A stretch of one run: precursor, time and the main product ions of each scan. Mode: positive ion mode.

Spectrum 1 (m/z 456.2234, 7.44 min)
Top, over 50% at m/z 99.0441, 301.1434, 329.1382, 361.1652, 379.1793, 389.1600, 407.1755, 421.1853.
High, 15 to 50% at m/z 311.1269, 343.1548.

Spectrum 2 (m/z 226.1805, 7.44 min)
Top, over 50% at m/z 226.1804.
High, 15 to 50% at m/z 180.1749, 208.1700.
Mid, 4 to 15% at m/z 110.0966.
Low, up to 4% at m/z 81.0702, 83.0857, 95.0857, 107.0857, 138.0915, 198.1853.

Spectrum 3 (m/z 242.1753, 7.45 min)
Top, over 50% at m/z 109.0650, 192.1385, 210.1491.
High, 15 to 50% at m/z 95.0493, 107.0857, 119.0856, 147.1170, 169.0861, 175.1120, 193.1225.

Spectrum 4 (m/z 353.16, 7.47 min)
Top, over 50% at m/z 119.0858, 145.1015, 173.0963, 201.0915, 215.1074, 233.1174, 261.1121, 275.1279, 335.1849, 353.1582.

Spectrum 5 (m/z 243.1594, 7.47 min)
Top, over 50% at m/z 81.0701, 243.1599.
High, 15 to 50% at m/z 85.0650, 109.1013, 123.1169, 133.1013, 151.1120, 187.1331.
Mid, 4 to 15% at m/z 91.0543, 211.0964.

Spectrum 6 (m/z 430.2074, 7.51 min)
Top, over 50% at m/z 243.1019, 303.1224, 317.1386, 321.1339, 335.1488, 349.1279, 353.1606, 363.1441, 381.1547, 395.1673.

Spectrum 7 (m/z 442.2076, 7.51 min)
Top, over 50% at m/z 287.1276, 301.1430, 315.1223, 329.1379, 347.1488, 365.1595, 375.1401, 393.1542, 407.1635, 425.1780.

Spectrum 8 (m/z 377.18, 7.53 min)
Top, over 50% at m/z 119.0857, 171.1170, 211.1118, 229.1225, 257.1184, 271.1331, 299.1273, 299.1645, 359.1464, 359.1850.

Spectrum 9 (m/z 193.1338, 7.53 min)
Top, over 50% at m/z 137.0712.
High, 15 to 50% at m/z 94.0653.
Mid, 4 to 15% at m/z 193.1352.
Low, up to 4% at m/z 120.0445.

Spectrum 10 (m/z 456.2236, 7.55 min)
Top, over 50% at m/z 89.0599, 125.0963, 169.1224, 301.1434, 329.1385, 343.1546, 361.1650, 389.1614, 407.1733, 421.1851.

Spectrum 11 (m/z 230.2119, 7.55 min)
Top, over 50% at m/z 177.1641, 195.1746.
High, 15 to 50% at m/z 81.0702, 83.0858, 95.0857, 97.1013, 107.0857, 121.1013, 135.1170, 212.2012.

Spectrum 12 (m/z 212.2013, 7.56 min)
Top, over 50% at m/z 212.2012.
High, 15 to 50% at m/z 97.1014, 177.1640.
Mid, 4 to 15% at m/z 81.0702, 83.0857, 95.0856, 107.0857, 121.1014, 135.1167, 195.1740.

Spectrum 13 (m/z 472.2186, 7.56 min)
Top, over 50% at m/z 285.1123, 345.1334, 363.1439, 377.1588, 405.1511, 423.1641, 447.3467.
High, 15 to 50% at m/z 257.1182, 299.1280, 317.1389.

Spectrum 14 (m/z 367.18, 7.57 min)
Top, over 50% at m/z 119.0856, 173.0959, 187.1119, 215.1075, 229.1221, 243.1379, 271.1331, 289.1435, 335.1492, 367.1751.

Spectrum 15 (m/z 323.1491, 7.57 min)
Top, over 50% at m/z 323.1483.
High, 15 to 50% at m/z 109.0649, 127.0756, 175.1120, 203.1065, 217.1230, 231.1021, 245.1173, 265.1435, 291.1232.

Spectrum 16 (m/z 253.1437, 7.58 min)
Top, over 50% at m/z 121.1013, 137.0599, 147.1170, 175.1121, 193.1226, 221.1176, 253.1440.
High, 15 to 50% at m/z 107.0857, 119.0857, 133.1013.

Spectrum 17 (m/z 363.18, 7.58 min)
Top, over 50% at m/z 285.1484, 345.1706, 363.1799.
High, 15 to 50% at m/z 119.0856, 157.1014, 211.1118, 243.1382, 299.1641, 303.1600, 327.1590.

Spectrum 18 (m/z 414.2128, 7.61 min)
Top, over 50% at m/z 97.0651, 169.0498, 259.1334, 287.1281, 301.1437, 305.1385, 319.1540, 347.1497, 365.1600, 379.1756.

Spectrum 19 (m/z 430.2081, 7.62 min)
Top, over 50% at m/z 257.1186, 261.1124, 303.1224, 317.1384, 321.1338, 335.1490, 349.1285, 363.1441, 381.1549, 395.1695.

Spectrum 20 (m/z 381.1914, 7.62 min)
Top, over 50% at m/z 107.0858, 119.0855, 215.1073, 243.1388, 271.1328, 285.1490, 303.1233, 303.1592, 346.1729, 363.1818.

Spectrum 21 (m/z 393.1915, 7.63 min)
Top, over 50% at m/z 315.1591, 393.1908.
High, 15 to 50% at m/z 119.0855, 133.1012, 227.1075, 255.1387, 269.1537, 329.1750, 343.1540, 375.1791.

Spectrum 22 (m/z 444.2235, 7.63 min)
Top, over 50% at m/z 289.1433, 317.1388, 345.1339, 349.1652, 377.1610, 395.1732, 409.1878.
High, 15 to 50% at m/z 271.1334, 299.1274, 331.1543.

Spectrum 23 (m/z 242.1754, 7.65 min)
Top, over 50% at m/z 147.1168, 165.1275.
High, 15 to 50% at m/z 81.0700, 105.0699, 119.0855, 123.1168, 175.1118, 182.1540, 193.1223, 210.1489.

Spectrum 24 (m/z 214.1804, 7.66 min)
Top, over 50% at m/z 214.1804.
High, 15 to 50% at m/z 81.0701, 95.0856, 105.0700, 119.0857, 147.1170, 182.1542, 197.1538.
Mid, 4 to 15% at m/z 91.0543, 165.1277.

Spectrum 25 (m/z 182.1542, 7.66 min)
Top, over 50% at m/z 81.0701, 123.1170, 147.1170, 182.1542.
High, 15 to 50% at m/z 95.0857, 105.0701, 107.0857, 119.0857, 121.1013, 165.1277.

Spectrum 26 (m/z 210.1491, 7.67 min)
Top, over 50% at m/z 81.0701, 147.1170.
High, 15 to 50% at m/z 91.0543, 105.0700, 107.0857, 119.0857, 121.1013, 123.1170, 165.1277, 182.1542.

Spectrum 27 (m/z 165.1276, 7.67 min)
Top, over 50% at m/z 147.1171, 165.1277.
High, 15 to 50% at m/z 81.0702, 91.0544, 93.0700, 105.0701, 107.0857, 119.0857, 121.1013.
Mid, 4 to 15% at m/z 137.0964.

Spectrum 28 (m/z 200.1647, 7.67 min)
Top, over 50% at m/z 81.0701, 85.0650, 95.0856, 147.1170.
High, 15 to 50% at m/z 123.1169, 165.1277, 183.1383.
Mid, 4 to 15% at m/z 105.0701, 119.0857, 121.1013.

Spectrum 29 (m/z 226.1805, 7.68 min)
Top, over 50% at m/z 81.0701, 95.0856, 107.0857, 173.1327.
High, 15 to 50% at m/z 93.0700, 121.1013, 131.0857, 149.1328, 163.1484, 209.1539.

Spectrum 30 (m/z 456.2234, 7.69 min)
Top, over 50% at m/z 215.0902, 283.1330, 301.1433, 329.1387, 343.1541, 347.1494, 361.1657, 389.1586, 407.1730, 421.1875.

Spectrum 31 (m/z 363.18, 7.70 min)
Top, over 50% at m/z 345.1699, 363.1805.
High, 15 to 50% at m/z 157.1014, 257.1533, 271.1695, 285.1485, 299.1642, 303.1593, 317.1750, 327.1601.

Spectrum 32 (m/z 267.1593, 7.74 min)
Top, over 50% at m/z 207.1382, 217.1227, 235.1331, 267.1594.
High, 15 to 50% at m/z 97.0649, 109.0650, 119.0856, 189.1275, 193.1226, 249.1490.

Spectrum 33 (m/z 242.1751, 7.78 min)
Top, over 50% at m/z 147.1171, 165.1277, 193.1227.
High, 15 to 50% at m/z 81.0702, 105.0701, 119.0857, 123.1170, 175.1120, 182.1543, 210.1491.

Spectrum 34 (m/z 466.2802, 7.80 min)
Top, over 50% at m/z 448.2702, 466.2807.
High, 15 to 50% at m/z 102.0551.
Mid, 4 to 15% at m/z 84.0446, 115.0756, 119.0859, 124.0760, 142.0866, 222.1495, 234.1493.

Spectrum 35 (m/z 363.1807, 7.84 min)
Top, over 50% at m/z 229.0866, 285.1489, 345.1698, 363.1800.
High, 15 to 50% at m/z 133.1014, 161.0966, 225.1278, 243.1380, 289.1072, 299.1641.

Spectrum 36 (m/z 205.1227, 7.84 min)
Top, over 50% at m/z 205.1226.
High, 15 to 50% at m/z 85.0286.
Mid, 4 to 15% at m/z 107.0857, 119.0857, 121.1013, 131.0858, 145.1014, 159.0807, 159.1171, 163.1121.

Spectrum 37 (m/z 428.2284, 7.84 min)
Top, over 50% at m/z 115.0755, 273.1486, 301.1436, 315.1594, 333.1700, 351.1437, 361.1655, 379.1335, 379.1804, 393.1943.

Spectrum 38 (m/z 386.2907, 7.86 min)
Top, over 50% at m/z 88.0759.
High, 15 to 50% at m/z 123.1170, 170.1543, 386.2921.
Mid, 4 to 15% at m/z 81.0702, 86.0967, 99.0443, 114.0916.
Low, up to 4% at m/z 224.1651, 337.1288.

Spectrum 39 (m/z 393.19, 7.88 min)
Top, over 50% at m/z 227.1068, 255.1378, 315.1595, 375.1790, 393.1906.
High, 15 to 50% at m/z 107.0856, 121.1014, 241.1234, 269.1542, 297.1489.

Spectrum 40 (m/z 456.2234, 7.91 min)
Top, over 50% at m/z 231.1022, 329.1389, 361.1653, 389.1586, 407.1730, 424.2856.
High, 15 to 50% at m/z 107.0857, 347.1488, 379.1353, 421.1825.

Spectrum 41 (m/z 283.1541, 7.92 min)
Top, over 50% at m/z 125.0962, 223.1332.
High, 15 to 50% at m/z 83.0857, 85.0286, 107.0857, 141.0547, 149.0599, 181.1225, 191.1069, 205.1226.

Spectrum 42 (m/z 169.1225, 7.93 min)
Top, over 50% at m/z 93.0700.
High, 15 to 50% at m/z 105.0700, 111.0805, 133.1013.
Mid, 4 to 15% at m/z 81.0701, 91.0543, 107.0856, 109.1013, 123.1170, 151.1120.

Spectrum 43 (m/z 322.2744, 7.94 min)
Top, over 50% at m/z 101.0598, 118.0863, 184.1334, 254.2116, 322.2743.
High, 15 to 50% at m/z 116.0707, 130.0864, 186.1490, 198.1491, 252.1959.

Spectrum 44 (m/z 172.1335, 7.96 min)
Top, over 50% at m/z 109.1014.
Mid, 4 to 15% at m/z 81.0701, 83.0858, 95.0857, 119.0857, 137.0962, 155.1068.
Low, up to 4% at m/z 91.0544, 111.0805.

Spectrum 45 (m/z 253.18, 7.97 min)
Top, over 50% at m/z 85.0650, 119.0857, 159.1170, 175.1120, 221.1539, 253.1788.
High, 15 to 50% at m/z 107.0856, 133.1013, 177.1275, 203.1069.

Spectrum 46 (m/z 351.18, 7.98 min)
Top, over 50% at m/z 107.0858, 145.1012, 157.1013, 231.1020, 245.1539, 259.0965, 273.1488, 277.1605, 319.1547, 333.1702.

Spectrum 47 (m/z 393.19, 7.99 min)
Top, over 50% at m/z 269.1542, 361.1655, 375.1803, 393.1907.
High, 15 to 50% at m/z 105.0702, 144.0656, 173.0961, 255.1381, 315.1596, 343.1538.

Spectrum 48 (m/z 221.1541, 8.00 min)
Top, over 50% at m/z 119.0857, 133.1012, 161.0964, 193.1588, 221.1537.
High, 15 to 50% at m/z 105.0701, 147.1172, 161.0599, 161.1327, 165.0914.

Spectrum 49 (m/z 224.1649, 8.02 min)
Top, over 50% at m/z 206.1543, 224.1649.
High, 15 to 50% at m/z 164.1070.
Low, up to 4% at m/z 136.0754, 150.0908, 152.1070, 163.0995, 178.1227.

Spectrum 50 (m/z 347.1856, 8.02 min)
Top, over 50% at m/z 347.1853.
High, 15 to 50% at m/z 107.0856, 119.0858, 145.1012, 159.1169, 269.1527, 283.1696, 291.1225, 301.1799, 329.1746.

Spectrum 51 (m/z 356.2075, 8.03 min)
Top, over 50% at m/z 137.0599, 277.1800, 307.1539, 321.1698.
High, 15 to 50% at m/z 95.0858, 126.0552, 261.1500, 261.1845, 289.1436, 339.1810.

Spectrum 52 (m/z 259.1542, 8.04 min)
Top, over 50% at m/z 121.1013, 167.1068, 195.1018, 213.1123.
High, 15 to 50% at m/z 83.0493, 149.0963, 151.1119, 177.0912.
Mid, 4 to 15% at m/z 199.1328, 227.1281.

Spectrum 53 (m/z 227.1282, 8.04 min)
Top, over 50% at m/z 121.1013, 149.0964, 151.1119, 167.1069, 195.1018.
High, 15 to 50% at m/z 83.0494, 111.0442, 131.0857, 177.0912, 213.1124.

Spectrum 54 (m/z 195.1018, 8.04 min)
Top, over 50% at m/z 83.0494, 149.0964, 151.1120, 167.1070, 195.1019.
High, 15 to 50% at m/z 93.0700, 111.0443, 121.1013, 131.0857, 177.0912.

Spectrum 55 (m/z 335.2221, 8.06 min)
Top, over 50% at m/z 317.2118, 335.2225.
High, 15 to 50% at m/z 119.0857, 171.1171, 173.1329, 205.1229, 219.1384, 243.1384, 299.2007, 305.2111.

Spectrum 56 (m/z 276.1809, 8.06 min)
Top, over 50% at m/z 167.1070, 195.1019, 213.1125, 227.1283.
High, 15 to 50% at m/z 83.0494, 121.1014, 149.0964, 151.1120, 177.0913, 199.1331.

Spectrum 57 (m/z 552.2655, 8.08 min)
Top, over 50% at m/z 155.0705.
High, 15 to 50% at m/z 87.0442, 173.0812, 259.1177.
Mid, 4 to 15% at m/z 105.0547, 191.0915, 241.1069, 277.1285, 345.1552, 363.1655.

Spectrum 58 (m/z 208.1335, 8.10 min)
Top, over 50% at m/z 208.1335.
High, 15 to 50% at m/z 84.9599.
Mid, 4 to 15% at m/z 102.9704, 125.9865, 143.9971.
Low, up to 4% at m/z 88.0218, 120.9809, 165.0785.

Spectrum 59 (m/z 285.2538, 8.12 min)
Top, over 50% at m/z 170.1543, 198.1492.
Mid, 4 to 15% at m/z 88.1123, 197.1652.
Low, up to 4% at m/z 85.0651.

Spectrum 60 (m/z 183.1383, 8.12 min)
Top, over 50% at m/z 93.0700, 125.0962, 133.1013.
High, 15 to 50% at m/z 151.1119.
Mid, 4 to 15% at m/z 81.0701, 91.0543, 105.0700, 107.0857, 123.1169, 183.1382.

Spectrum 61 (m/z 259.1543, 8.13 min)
Top, over 50% at m/z 167.1070, 195.1019, 213.1122.
High, 15 to 50% at m/z 83.0494, 121.1014, 143.0705, 149.0965, 151.1121, 177.0913, 199.1328.

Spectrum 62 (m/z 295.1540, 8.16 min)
Top, over 50% at m/z 105.0701, 107.0857, 109.0650, 121.1014, 131.0857, 149.0963, 175.1121, 203.1070, 217.1226.
High, 15 to 50% at m/z 235.1329.

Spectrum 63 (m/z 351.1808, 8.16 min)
Top, over 50% at m/z 95.0857, 119.0857, 159.1170, 231.1390, 273.1486, 287.2007, 315.1962, 333.1700, 333.2065, 351.1806.

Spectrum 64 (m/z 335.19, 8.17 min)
Top, over 50% at m/z 335.1850.
High, 15 to 50% at m/z 119.0858, 145.1015, 159.1171, 171.1171, 215.1073, 243.1387, 303.1596, 317.1753, 317.2118.

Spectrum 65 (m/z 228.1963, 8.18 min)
Top, over 50% at m/z 95.0857, 109.1014, 175.1486.
High, 15 to 50% at m/z 81.0702, 83.0858, 97.1014, 119.0858, 133.1015, 168.1106, 193.1591.

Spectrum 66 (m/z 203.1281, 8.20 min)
Top, over 50% at m/z 83.0858, 111.0806, 189.1124.
High, 15 to 50% at m/z 139.0755, 143.1069, 157.0862.
Mid, 4 to 15% at m/z 93.0700, 121.0649, 125.0963, 129.0911.

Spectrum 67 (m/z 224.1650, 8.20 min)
Top, over 50% at m/z 206.1544, 224.1650.
High, 15 to 50% at m/z 164.1073.
Mid, 4 to 15% at m/z 152.1072, 178.1230.
Low, up to 4% at m/z 138.0916, 150.0916, 163.0994.

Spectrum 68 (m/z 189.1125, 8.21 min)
Top, over 50% at m/z 83.0858, 111.0806.
High, 15 to 50% at m/z 139.0756, 157.0862, 189.1122.
Mid, 4 to 15% at m/z 93.0700, 121.0650, 129.0912, 143.1070, 147.1171.

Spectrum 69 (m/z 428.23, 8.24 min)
Top, over 50% at m/z 213.1277, 241.1242, 273.1491, 301.1436, 315.1590, 319.1541, 333.1698, 361.1648, 379.1790, 393.1949.

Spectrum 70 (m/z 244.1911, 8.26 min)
Top, over 50% at m/z 212.1647.
High, 15 to 50% at m/z 149.1327, 166.1592.
Mid, 4 to 15% at m/z 81.0701, 83.0857, 93.0700, 107.0856, 159.1171, 167.1432, 194.1541.

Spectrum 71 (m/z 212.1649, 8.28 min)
Top, over 50% at m/z 149.1328, 166.1593, 212.1649.
High, 15 to 50% at m/z 81.0702, 83.0858, 93.0700, 107.0857, 167.1433.
Mid, 4 to 15% at m/z 95.0857, 121.1014.

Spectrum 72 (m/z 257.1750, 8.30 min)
Top, over 50% at m/z 81.0702, 95.0857, 257.1747.
High, 15 to 50% at m/z 85.0650, 147.1171, 165.1277.
Mid, 4 to 15% at m/z 105.0701, 119.0857, 123.1170, 183.1382.

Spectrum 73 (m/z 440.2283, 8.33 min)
Top, over 50% at m/z 137.0965, 313.1431, 331.1547, 345.1703, 373.1645, 391.1779, 405.1905.
High, 15 to 50% at m/z 95.0858, 107.0858, 285.1490.

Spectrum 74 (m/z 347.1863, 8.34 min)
Top, over 50% at m/z 347.1862.
High, 15 to 50% at m/z 93.0701, 107.0857, 119.0855, 133.1015, 145.1013, 269.1543, 271.1309, 287.1646, 329.1755.

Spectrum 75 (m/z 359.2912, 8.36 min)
Top, over 50% at m/z 115.0868.
Mid, 4 to 15% at m/z 95.0858, 116.0708, 323.2693, 341.1756, 341.2805.
Low, up to 4% at m/z 93.0701, 119.0856, 157.1005, 305.2583.

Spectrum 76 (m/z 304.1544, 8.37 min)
Top, over 50% at m/z 147.0443, 223.1128, 241.1227, 287.1278.
High, 15 to 50% at m/z 269.1172.
Mid, 4 to 15% at m/z 149.0599, 184.0974, 195.1018, 244.1174, 304.1548.

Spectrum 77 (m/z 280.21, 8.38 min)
Top, over 50% at m/z 280.2061.
High, 15 to 50% at m/z 220.0609.
Mid, 4 to 15% at m/z 219.0574.
Low, up to 4% at m/z 201.0463, 202.0501, 245.1544.

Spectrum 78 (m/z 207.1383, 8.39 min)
Top, over 50% at m/z 207.1383.
High, 15 to 50% at m/z 85.0286.
Mid, 4 to 15% at m/z 109.1014, 123.1170, 147.1170, 149.0964, 189.1273.
Low, up to 4% at m/z 81.0702, 119.0856, 165.1275.

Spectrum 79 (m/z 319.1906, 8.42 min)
Top, over 50% at m/z 301.1799, 319.1909.
High, 15 to 50% at m/z 93.0701, 95.0856, 107.0859, 121.1014, 145.1014, 157.1013, 163.1120, 283.1695.

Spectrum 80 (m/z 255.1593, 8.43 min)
Top, over 50% at m/z 195.1383.
High, 15 to 50% at m/z 109.1014.
Mid, 4 to 15% at m/z 95.0856, 135.0806, 137.0964, 139.0755, 149.1328, 151.1484, 167.1434, 255.1599.

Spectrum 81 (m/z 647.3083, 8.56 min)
Top, over 50% at m/z 350.0408, 368.0514.
High, 15 to 50% at m/z 94.0653, 126.0317, 262.2532, 270.0739, 332.0298.
Mid, 4 to 15% at m/z 108.0211, 252.0634, 303.0030.

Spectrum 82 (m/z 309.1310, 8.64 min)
Top, over 50% at m/z 309.1319.
High, 15 to 50% at m/z 249.1488, 277.1431.
Mid, 4 to 15% at m/z 107.0858, 145.1010, 157.1014, 171.1171, 217.0864, 217.1229, 231.1387.

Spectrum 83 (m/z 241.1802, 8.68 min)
Top, over 50% at m/z 209.1540.
Mid, 4 to 15% at m/z 95.0857, 121.1013, 153.0912, 163.1119, 241.1803.
Low, up to 4% at m/z 107.0857, 135.0805, 135.1170, 227.1281.

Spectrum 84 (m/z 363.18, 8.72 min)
Top, over 50% at m/z 363.1792.
High, 15 to 50% at m/z 107.0856, 119.0858, 121.1012, 159.1171, 257.1545, 285.1487, 303.1594, 331.1543, 345.1694.

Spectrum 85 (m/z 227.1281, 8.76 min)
Top, over 50% at m/z 121.1013, 149.0963, 151.1119, 167.1069, 195.1018.
High, 15 to 50% at m/z 83.0493, 111.0441, 131.0856, 177.0912, 213.1124.

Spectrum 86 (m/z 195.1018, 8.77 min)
Top, over 50% at m/z 83.0494, 149.0964, 151.1120.
High, 15 to 50% at m/z 93.0700, 97.0649, 107.0856, 121.1013, 131.0858, 167.1069, 195.1018.

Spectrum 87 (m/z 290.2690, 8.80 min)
Top, over 50% at m/z 290.2691.
High, 15 to 50% at m/z 242.2481.
Mid, 4 to 15% at m/z 88.0758, 122.0813.
Low, up to 4% at m/z 86.0602, 118.0863, 209.1172, 241.1437, 272.2368, 272.2592.

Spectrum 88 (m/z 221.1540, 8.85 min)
Top, over 50% at m/z 95.0493.
High, 15 to 50% at m/z 93.0700, 119.0857, 161.1327, 185.1329, 203.1435, 221.1539.
Mid, 4 to 15% at m/z 95.0858, 105.0700, 133.1013.

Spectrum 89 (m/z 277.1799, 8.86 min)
Top, over 50% at m/z 137.0599.
Mid, 4 to 15% at m/z 81.0701, 109.0649, 111.0442, 147.1170, 161.0963, 175.1120, 203.1796, 231.1747, 277.1795.

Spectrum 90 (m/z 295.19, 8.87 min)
Top, over 50% at m/z 137.0599.
High, 15 to 50% at m/z 277.1798.
Mid, 4 to 15% at m/z 81.0701, 111.0442, 161.0963, 175.1120, 203.1797, 231.1746, 249.1851, 295.1900.

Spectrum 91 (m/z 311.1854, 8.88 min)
Top, over 50% at m/z 101.0599, 129.0548.
High, 15 to 50% at m/z 109.0650, 165.1277, 233.1540, 251.1646, 261.1489, 279.1592.
Mid, 4 to 15% at m/z 191.1068, 223.0963.

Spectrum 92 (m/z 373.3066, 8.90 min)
Top, over 50% at m/z 115.0868, 270.2430.
High, 15 to 50% at m/z 81.0701, 95.0857, 105.0702, 119.0858, 121.1015, 135.0806, 145.1012, 238.2169.

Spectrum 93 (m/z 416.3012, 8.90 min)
Top, over 50% at m/z 99.0442.
High, 15 to 50% at m/z 85.0287, 416.3003.
Low, up to 4% at m/z 357.2280.

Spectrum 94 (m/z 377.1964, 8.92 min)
Top, over 50% at m/z 229.0860, 243.1385, 267.1382, 285.1489, 299.1643, 327.1589, 359.1865, 377.1954.
High, 15 to 50% at m/z 317.1754, 345.1709.

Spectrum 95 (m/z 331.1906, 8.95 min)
Top, over 50% at m/z 331.1904.
High, 15 to 50% at m/z 105.0700, 109.1014, 111.1168, 159.0808, 185.0969, 211.1121, 269.1899, 271.1350, 313.1800.

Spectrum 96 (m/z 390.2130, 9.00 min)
Top, over 50% at m/z 111.0442, 187.0968, 373.1865.
High, 15 to 50% at m/z 101.0599, 129.0548, 169.0863.
Mid, 4 to 15% at m/z 83.0494, 171.1021, 227.1280, 245.1385.

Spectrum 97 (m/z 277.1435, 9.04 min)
Top, over 50% at m/z 231.1383, 259.1330.
High, 15 to 50% at m/z 165.0912, 171.1382, 189.0912, 203.1069, 215.1071, 217.1226, 241.1226, 277.1431.

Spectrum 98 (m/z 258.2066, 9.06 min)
Top, over 50% at m/z 226.1802.
High, 15 to 50% at m/z 163.1481, 180.1746.
Mid, 4 to 15% at m/z 81.0700, 83.0856, 95.0855, 107.0855, 173.1325, 181.1586, 208.1695.

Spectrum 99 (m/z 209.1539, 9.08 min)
Top, over 50% at m/z 209.1540.
Mid, 4 to 15% at m/z 79.0545, 81.0702, 93.0701, 95.0857, 107.0858, 121.1014, 173.1329, 191.1435, 193.1225.

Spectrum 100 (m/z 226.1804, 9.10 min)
Top, over 50% at m/z 180.1749, 226.1806.
High, 15 to 50% at m/z 81.0701, 83.0858, 95.0857, 97.1013, 107.0857, 121.1013, 163.1484.
Mid, 4 to 15% at m/z 181.1589.

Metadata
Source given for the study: environmental samples
MS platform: Q Exactive
Material: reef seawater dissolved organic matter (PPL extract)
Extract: solid-phase extraction (PPL)
Setting: coral reef, Moorea
Data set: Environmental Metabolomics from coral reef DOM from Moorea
